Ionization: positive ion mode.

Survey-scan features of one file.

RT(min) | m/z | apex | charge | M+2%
7.59 | 121.101 | 5.8e3 | - | -
7.59 | 177.163 | 5.5e3 | - | -
7.59 | 358.163 | 5.2e3 | - | -
7.59 | 767.572 | 5.0e3 | - | -
7.59 | 161.095 | 4.6e3 | - | -
7.59 | 151.147 | 4.3e3 | - | -
7.59 | 515.353 | 3.7e3 | - | -
7.59 | 850.555 | 1.0e4 | 1 | -
7.59 | 675.430 | 7.0e3 | 1 | -
7.59 | 794.592 | 6.9e3 | - | -
7.59 | 772.616 | 4.7e3 | - | -
7.59 | 824.549 | 4.0e3 | - | -
7.60 | 234.037 | 9.4e3 | - | -
7.60 | 502.327 | 6.6e3 | 1 | -
7.60 | 417.200 | 6.5e3 | - | -
7.61 | 313.272 | 1.5e4 | - | -
7.61 | 217.104 | 7.7e3 | - | -
7.61 | 425.288 | 1.6e4 | 1 | -
7.62 | 237.219 | 8.6e3 | - | -
7.62 | 718.565 | 3.9e3 | - | -
7.63 | 444.331 | 1.7e4 | - | -
7.63 | 280.098 | 4.3e3 | - | -
7.63 | 125.083 | 1.2e4 | - | -
7.63 | 234.037 | 1.0e4 | 1 | -
7.63 | 217.107 | 7.7e3 | - | -
7.63 | 149.084 | 5.4e3 | - | -
7.63 | 166.106 | 5.2e3 | - | -
7.63 | 111.091 | 3.9e3 | - | -
7.63 | 478.324 | 3.9e3 | - | -
7.65 | 546.484 | 5.8e3 | - | -
7.65 | 174.126 | 4.0e3 | - | -
7.65 | 385.176 | 3.7e3 | - | -
7.65 | 369.209 | 1.2e4 | 1 | -
7.65 | 506.360 | 4.6e3 | - | -
7.65 | 284.910 | 3.8e3 | - | -
7.66 | 387.182 | 1.7e4 | 1 | 36
7.66 | 218.151 | 4.6e3 | - | -
7.66 | 751.412 | 3.6e3 | - | -
7.67 | 535.394 | 6.6e3 | - | -
7.67 | 443.210 | 6.0e3 | - | -
7.67 | 354.285 | 5.8e3 | - | -
7.67 | 599.500 | 3.9e3 | - | -
7.68 | 741.538 | 1.0e4 | - | -
7.68 | 718.577 | 6.0e3 | 1 | -
7.68 | 343.788 | 5.0e3 | - | -
7.68 | 443.219 | 4.4e3 | - | -
7.68 | 371.269 | 4.4e3 | - | -
7.68 | 334.166 | 4.3e3 | - | -
7.68 | 814.688 | 4.2e3 | - | -
7.68 | 689.399 | 4.1e3 | - | -
7.68 | 825.538 | 4.1e3 | - | -
7.68 | 794.571 | 1.7e4 | 1 | -
7.68 | 876.566 | 1.7e4 | 1 | -
7.68 | 848.537 | 1.6e4 | 1 | -
7.68 | 740.555 | 1.4e4 | - | -
7.68 | 639.387 | 1.2e4 | 1 | 54
7.68 | 603.534 | 1.1e4 | 1 | -
7.68 | 161.132 | 1.1e4 | - | -
7.68 | 790.562 | 1.1e4 | 1 | -
7.68 | 189.163 | 1.1e4 | - | -
7.68 | 723.491 | 1.0e4 | - | -
7.68 | 742.558 | 9.9e3 | - | -
7.68 | 489.360 | 9.7e3 | 1 | -
7.68 | 193.158 | 9.6e3 | - | -
7.68 | 816.585 | 8.7e3 | 1 | -
7.68 | 163.147 | 8.5e3 | - | -
7.68 | 147.116 | 8.4e3 | - | -
7.68 | 808.867 | 8.4e3 | - | -
7.68 | 207.174 | 8.3e3 | - | -
7.68 | 149.131 | 8.3e3 | - | -
7.68 | 179.142 | 8.0e3 | - | -
7.68 | 341.161 | 7.4e3 | - | -
7.68 | 828.542 | 6.8e3 | 1 | -
7.68 | 221.227 | 6.6e3 | - | -
7.68 | 709.368 | 5.9e3 | 1 | -
7.68 | 793.553 | 5.8e3 | - | -
7.68 | 105.069 | 5.8e3 | - | -
7.68 | 822.528 | 5.8e3 | 1 | -
7.68 | 135.116 | 5.8e3 | - | -
7.68 | 119.084 | 5.3e3 | - | -
7.68 | 616.463 | 5.3e3 | 1 | -
7.68 | 780.834 | 5.0e3 | - | -
7.68 | 515.360 | 4.9e3 | - | -
7.68 | 121.100 | 4.8e3 | - | -
7.68 | 263.530 | 4.7e3 | - | -
7.68 | 575.502 | 4.5e3 | - | -
7.68 | 625.519 | 4.2e3 | 1 | -
7.68 | 543.481 | 4.2e3 | - | -
7.68 | 259.239 | 4.1e3 | - | -
7.68 | 91.054 | 4.1e3 | - | -
7.68 | 753.543 | 4.0e3 | - | -
7.68 | 473.141 | 3.8e3 | - | -
7.68 | 167.141 | 3.8e3 | - | -
7.69 | 834.595 | 2.5e4 | - | -
7.69 | 835.660 | 2.1e4 | 1 | 21
7.69 | 393.199 | 1.8e4 | 1 | -
7.69 | 764.552 | 1.7e4 | 1 | -
7.69 | 707.376 | 1.4e4 | - | -
7.69 | 175.146 | 1.2e4 | - | -
7.69 | 796.584 | 1.1e4 | - | -
7.69 | 344.242 | 1.0e4 | 1 | 23
7.69 | 437.193 | 9.9e3 | 1 | -
7.69 | 666.479 | 9.5e3 | - | -
7.69 | 778.539 | 9.3e3 | - | -
7.69 | 406.264 | 8.3e3 | - | -
7.69 | 360.218 | 8.0e3 | - | -
7.69 | 792.572 | 7.9e3 | - | -
7.69 | 577.517 | 7.6e3 | 1 | -
7.69 | 133.099 | 7.4e3 | - | -
7.69 | 818.597 | 7.2e3 | 1 | 28
7.69 | 463.334 | 7.1e3 | - | -
7.69 | 303.218 | 6.6e3 | - | -
7.69 | 830.564 | 6.1e3 | - | -
7.69 | 559.389 | 5.9e3 | - | -
7.69 | 561.413 | 5.8e3 | - | -
7.69 | 165.125 | 5.8e3 | - | -
7.69 | 721.473 | 5.4e3 | - | -
7.69 | 941.610 | 5.1e3 | 1 | 46
7.69 | 725.831 | 5.1e3 | - | -
7.69 | 802.522 | 5.0e3 | - | -
7.69 | 109.100 | 4.4e3 | - | -
7.69 | 601.514 | 3.9e3 | - | -
7.69 | 799.522 | 3.7e3 | 1 | -
7.69 | 321.225 | 3.6e3 | - | -
7.69 | 749.493 | 3.6e3 | - | -
7.69 | 738.531 | 3.6e3 | - | -
7.69 | 361.234 | 2.0e4 | 1 | -
7.69 | 878.582 | 1.0e4 | 1 | -
7.69 | 261.130 | 8.9e3 | - | -
7.69 | 414.270 | 5.1e3 | - | -
7.69 | 471.328 | 4.7e3 | - | -
7.69 | 797.518 | 4.7e3 | - | -
7.69 | 775.365 | 4.2e3 | 1 | 47
7.69 | 441.293 | 4.1e3 | - | -
7.70 | 824.543 | 9.8e3 | - | -
7.70 | 261.127 | 8.1e3 | - | -
7.70 | 909.542 | 3.7e3 | - | -
7.71 | 445.335 | 5.1e3 | - | -
7.71 | 182.961 | 5.0e3 | - | -
7.71 | 357.298 | 1.2e4 | - | -
7.71 | 218.148 | 4.5e3 | - | -
7.72 | 626.393 | 6.1e3 | - | -
7.72 | 133.063 | 4.4e3 | - | -
7.72 | 408.261 | 4.3e3 | - | -
7.72 | 909.534 | 3.7e3 | - | -
7.72 | 716.547 | 3.6e3 | - | -
7.73 | 415.234 | 5.9e3 | 1 | -
7.73 | 220.023 | 3.6e3 | - | -
7.73 | 353.265 | 7.8e3 | - | -
7.74 | 583.325 | 3.8e3 | - | -
7.74 | 672.521 | 3.8e3 | - | -
7.75 | 407.255 | 2.2e4 | - | -
7.76 | 868.546 | 4.7e3 | - | -
7.76 | 234.037 | 1.2e4 | - | -
7.76 | 814.677 | 3.6e3 | - | -
7.77 | 217.104 | 8.6e3 | - | -
7.77 | 400.303 | 4.9e3 | 1 | -
7.78 | 623.319 | 9.3e3 | - | -
7.78 | 229.142 | 7.7e3 | - | -
7.78 | 709.491 | 5.1e3 | - | -
7.78 | 218.151 | 4.5e3 | - | -
7.78 | 460.271 | 4.0e3 | - | -
7.78 | 163.097 | 4.0e3 | - | -
7.78 | 492.347 | 3.7e3 | - | -
7.78 | 865.528 | 4.2e3 | - | -
7.79 | 210.128 | 9.4e3 | - | -
7.79 | 865.518 | 4.2e3 | - | -
7.79 | 584.471 | 5.9e3 | 1 | -
7.79 | 408.258 | 5.0e3 | - | -
7.79 | 280.095 | 4.7e3 | - | -
7.80 | 552.402 | 1.8e4 | 1 | -
7.80 | 574.384 | 9.4e3 | 1 | -
7.80 | 104.107 | 5.6e3 | - | -
7.80 | 814.684 | 3.7e3 | - | -
7.80 | 733.555 | 5.3e3 | - | -
7.80 | 438.501 | 4.2e3 | - | -
7.81 | 331.263 | 1.1e4 | - | -
7.81 | 375.227 | 8.5e3 | - | -
7.81 | 623.314 | 9.5e3 | 1 | -
7.81 | 341.303 | 7.3e3 | - | -
7.81 | 471.332 | 5.0e3 | - | -
7.81 | 484.472 | 4.3e3 | - | -
7.82 | 247.241 | 1.9e4 | 1 | -
7.82 | 441.251 | 1.4e4 | 1 | 14
7.82 | 813.686 | 7.3e3 | - | -
7.82 | 540.447 | 6.4e3 | 1 | -
7.82 | 376.274 | 5.9e3 | 2 | -
7.82 | 558.351 | 1.5e4 | - | -
7.82 | 362.238 | 4.7e3 | - | -
7.82 | 670.427 | 3.8e3 | - | -
7.83 | 261.127 | 7.0e3 | - | -
7.83 | 559.364 | 5.1e3 | - | -
7.83 | 280.098 | 4.7e3 | - | -
7.84 | 578.417 | 1.1e4 | 1 | -
7.84 | 742.566 | 4.6e3 | - | -
7.84 | 501.376 | 4.5e3 | 1 | -
7.84 | 496.418 | 4.2e3 | 1 | -
7.84 | 535.394 | 8.6e3 | - | -
7.84 | 813.674 | 6.8e3 | - | -
7.84 | 365.175 | 5.1e3 | - | -
